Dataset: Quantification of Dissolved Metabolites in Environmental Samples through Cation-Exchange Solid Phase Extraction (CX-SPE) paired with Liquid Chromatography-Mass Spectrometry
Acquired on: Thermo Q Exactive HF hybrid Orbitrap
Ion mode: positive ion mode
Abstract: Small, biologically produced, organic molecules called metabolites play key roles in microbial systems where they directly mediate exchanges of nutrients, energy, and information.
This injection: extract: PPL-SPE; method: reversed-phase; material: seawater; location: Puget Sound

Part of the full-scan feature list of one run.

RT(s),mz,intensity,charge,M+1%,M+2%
50,192.160,3.1e5,-,-,-
50,273.127,1.1e5,-,-,-
50,223.097,1.0e5,-,-,-
50,179.037,6.7e4,-,-,-
51,111.056,1.3e5,-,-,-
51,101.985,6.9e4,-,-,-
51,128.951,1.9e5,-,-,-
51,110.522,1.1e5,-,-,-
51,155.107,9.7e4,-,-,-
51,202.997,8.3e4,-,-,-
51,99.081,2.2e5,-,-,-
51,184.540,8.4e4,-,-,-
52,186.956,2.4e5,-,-,-
52,236.985,1.2e5,-,-,-
52,200.973,9.5e4,-,-,-
52,222.546,7.6e4,-,-,-
52,216.096,3.4e5,-,-,-
52,561.918,1.1e5,-,-,-
52,213.970,9.3e4,-,-,-
52,229.072,8.2e4,-,-,-
52,176.972,2.0e5,-,-,-
52,164.062,1.4e5,-,-,-
52,274.122,1.0e5,-,-,-
53,219.048,4.3e5,-,-,-
53,163.056,3.8e5,-,-,-
53,195.959,2.1e5,-,-,-
53,255.011,2.0e5,-,-,-
53,175.119,1.9e5,-,-,-
53,391.284,1.5e5,-,-,-
53,98.985,1.1e5,-,-,-
53,131.082,9.0e4,-,-,-
53,98.072,7.5e4,-,-,-
53,167.963,7.5e4,-,-,-
53,99.056,3.8e5,-,-,-
53,144.605,2.1e5,-,-,-
53,288.203,1.0e5,-,-,-
53,232.120,7.8e4,-,-,-
53,149.035,7.0e4,-,-,-
53,223.064,6.7e4,-,-,-
53,102.971,5.0e5,-,-,-
53,122.060,3.2e5,-,-,-
53,120.981,2.0e5,-,-,-
53,165.046,1.8e5,-,-,-
53,168.096,1.6e5,-,-,-
53,146.118,1.6e5,-,-,-
53,90.948,1.5e5,-,-,-
54,146.093,3.8e5,-,-,-
54,167.093,2.4e5,-,-,-
54,130.123,4.7e5,-,-,-
54,125.079,4.6e5,-,-,-
54,168.066,3.4e5,-,-,-
54,112.051,3.3e5,-,-,-
54,150.078,3.1e5,-,-,-
54,150.055,2.6e5,-,-,-
54,97.084,2.3e5,-,-,-
54,143.118,1.9e5,-,-,-
54,218.139,1.7e5,-,-,-
54,98.097,1.5e5,-,-,-
54,140.082,1.3e5,-,-,-
54,219.134,5.0e5,-,-,-
54,256.155,3.7e5,-,-,-
54,136.076,3.6e5,-,-,-
54,114.086,3.5e5,-,-,-
54,204.123,3.3e5,-,-,-
54,156.102,3.3e5,-,-,-
54,217.118,2.7e5,-,-,-
54,158.118,2.4e5,-,-,-
54,210.076,2.4e5,-,-,-
54,288.156,2.3e5,-,-,-
54,202.119,2.2e5,-,-,-
54,260.124,2.1e5,-,-,-
54,228.098,2.0e5,-,-,-
54,99.092,2.0e5,-,-,-
54,180.087,1.8e5,-,-,-
54,226.119,1.8e5,-,-,-
54,226.107,1.8e5,-,-,-
54,274.140,1.6e5,-,-,-
54,242.139,1.5e5,-,-,-
54,151.073,1.5e5,-,-,-
54,317.135,1.5e5,-,-,-
54,305.135,1.4e5,-,-,-
54,184.108,1.4e5,-,-,-
54,290.135,1.4e5,-,-,-
54,296.113,1.4e5,-,-,-
54,169.097,1.4e5,-,-,-
54,272.149,1.4e5,-,-,-
54,169.084,1.3e5,-,-,-
54,272.161,1.3e5,-,-,-
54,198.124,1.3e5,-,-,-
54,322.150,1.2e5,-,-,-
54,220.155,1.1e5,-,-,-
55,96.045,4.5e5,-,-,-
55,224.128,4.0e5,-,-,-
55,213.124,4.0e5,-,-,-
55,225.087,3.7e5,-,-,-
55,302.171,3.7e5,-,-,-
55,257.113,3.7e5,-,-,-
55,202.108,3.5e5,-,-,-
55,243.134,3.3e5,-,-,-
55,227.103,3.3e5,-,-,-
